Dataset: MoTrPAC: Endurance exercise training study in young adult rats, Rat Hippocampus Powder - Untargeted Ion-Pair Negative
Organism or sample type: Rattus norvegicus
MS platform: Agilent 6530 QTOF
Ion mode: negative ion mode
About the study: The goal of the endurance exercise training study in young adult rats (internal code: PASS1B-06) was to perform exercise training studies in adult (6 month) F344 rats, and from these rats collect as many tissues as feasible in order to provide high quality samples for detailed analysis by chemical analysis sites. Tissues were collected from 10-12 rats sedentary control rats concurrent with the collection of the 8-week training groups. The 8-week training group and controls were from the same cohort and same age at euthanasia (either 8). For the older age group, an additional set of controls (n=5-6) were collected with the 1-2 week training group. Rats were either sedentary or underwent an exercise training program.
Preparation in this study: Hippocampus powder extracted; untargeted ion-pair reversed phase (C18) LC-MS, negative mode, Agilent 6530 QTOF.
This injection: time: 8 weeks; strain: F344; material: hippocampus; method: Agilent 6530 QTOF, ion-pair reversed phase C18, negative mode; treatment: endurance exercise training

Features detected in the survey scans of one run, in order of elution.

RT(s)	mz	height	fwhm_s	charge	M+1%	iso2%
474	449.057	2.4e3	7	-	-	-
474	1100.044	2.3e3	6	-	-	-
474	427.014	2.1e3	7	-	-	-
474	423.969	1.7e3	8	-	-	-
474	486.964	1.4e3	4	-	-	-
474	745.033	1.4e3	7	-	-	-
474	1116.008	1.3e3	11	-	-	-
474	1135.022	1.3e3	6	-	-	-
474	530.995	1.2e3	5	-	-	-
474	1037.047	1.1e3	6	-	-	-
474	1036.031	1.1e3	6	-	-	-
474	945.042	1.1e3	7	-	-	-
474	1011.040	1.0e3	4	1	82	-
475	1009.048	2.2e3	7	-	-	-
475	524.982	1.9e3	9	-	-	-
475	690.016	1.6e3	10	-	-	-
475	442.985	1.6e3	8	-	-	-
475	1113.038	1.5e3	10	1	59	55
475	748.006	1.2e3	6	-	-	-
475	939.993	1.2e3	8	-	-	-
475	1122.031	1.0e3	6	-	-	-
476	832.986	1.1e3	4	-	-	-
478	1032.034	2.3e3	4	-	-	-
478	1010.049	1.9e3	10	-	-	-
478	1054.011	1.4e3	5	-	-	-
478	878.000	1.3e3	7	-	-	-
479	1057.047	1.9e3	6	-	-	-
479	1041.029	1.8e3	6	-	-	-
480	1093.031	2.9e3	5	-	-	-
481	1155.021	1.0e3	4	1	68	-
483	939.027	1.2e3	10	-	-	-
484	770.031	1.8e3	9	-	-	-
486	1112.147	3.6e3	4	-	-	-
486	754.061	2.7e3	4	1	24	-
486	763.062	2.6e3	4	-	-	-
486	1134.127	2.5e3	6	-	-	-
486	1154.109	1.9e3	4	1	74	-
486	466.037	1.9e3	4	-	-	-
486	848.040	1.7e3	5	-	-	-
486	461.976	1.6e3	5	-	-	-
